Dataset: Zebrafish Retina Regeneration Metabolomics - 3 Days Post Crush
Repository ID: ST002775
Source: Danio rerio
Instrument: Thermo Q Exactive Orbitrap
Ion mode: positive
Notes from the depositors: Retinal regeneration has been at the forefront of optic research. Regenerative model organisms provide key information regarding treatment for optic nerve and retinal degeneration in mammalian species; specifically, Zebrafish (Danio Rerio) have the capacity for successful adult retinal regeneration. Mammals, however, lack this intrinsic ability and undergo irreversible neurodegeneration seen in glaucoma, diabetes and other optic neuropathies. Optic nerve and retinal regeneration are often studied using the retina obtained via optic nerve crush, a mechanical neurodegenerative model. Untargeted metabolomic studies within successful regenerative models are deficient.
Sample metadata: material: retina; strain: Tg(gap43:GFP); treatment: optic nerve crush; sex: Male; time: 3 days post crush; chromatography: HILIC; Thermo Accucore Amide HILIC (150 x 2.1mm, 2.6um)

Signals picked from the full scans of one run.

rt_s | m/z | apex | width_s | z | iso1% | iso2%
445 | 193.082 | 2.6e6 | 6 | 1 | 8 | -
445 | 263.087 | 7.4e5 | 5 | - | - | -
445 | 245.077 | 4.5e5 | 5 | - | - | -
445 | 221.077 | 4.0e5 | 5 | - | - | -
445 | 398.129 | 2.1e5 | 5 | - | - | -
445 | 284.053 | 2.0e5 | 10 | - | - | -
445 | 175.071 | 2.0e5 | 6 | - | - | -
445 | 279.118 | 1.4e5 | 45 | - | - | -
445 | 514.151 | 1.3e5 | 4 | - | - | -
446 | 234.108 | 1.3e6 | 6 | 1 | 9 | -
446 | 277.103 | 5.5e5 | 7 | 1 | 12 | -
446 | 647.117 | 4.5e5 | 7 | - | - | -
446 | 329.057 | 3.6e5 | 38 | - | - | -
446 | 103.956 | 2.5e5 | 55 | - | - | -
446 | 204.087 | 2.0e5 | 19 | - | - | -
446 | 197.103 | 1.5e5 | 7 | - | - | -
447 | 308.091 | 2.5e6 | 13 | 1 | 12 | 5
447 | 249.108 | 1.8e6 | 7 | 1 | 11 | -
447 | 304.150 | 1.5e6 | 6 | 1 | 11 | -
447 | 259.086 | 1.2e6 | 20 | 1 | 10 | 6
447 | 235.092 | 6.1e5 | 6 | - | - | -
447 | 217.082 | 5.8e5 | 6 | - | - | -
447 | 304.066 | 4.0e5 | 19 | - | - | -
447 | 246.181 | 3.8e5 | 6 | - | - | -
447 | 263.135 | 2.9e5 | 5 | - | - | -
447 | 126.103 | 2.4e5 | 5 | - | - | -
447 | 136.062 | 2.3e5 | 15 | - | - | -
447 | 290.134 | 1.4e5 | 13 | - | - | -
448 | 85.029 | 2.4e6 | 9 | 1 | 4 | -
448 | 276.119 | 2.3e6 | 6 | 1 | 11 | -
448 | 127.039 | 2.2e6 | 9 | 1 | 7 | -
448 | 97.029 | 2.1e6 | 9 | 1 | 8 | -
448 | 145.049 | 1.9e6 | 9 | 1 | 8 | -
448 | 550.234 | 1.6e6 | 8 | 1 | 24 | 5
448 | 487.165 | 1.3e6 | 9 | 1 | 18 | -
448 | 274.187 | 1.3e6 | 6 | 1 | 11 | -
448 | 243.091 | 1.0e6 | 20 | - | - | -
448 | 198.124 | 5.8e5 | 6 | - | - | -
448 | 303.118 | 4.4e5 | 4 | - | - | -
448 | 255.145 | 3.8e5 | 6 | - | - | -
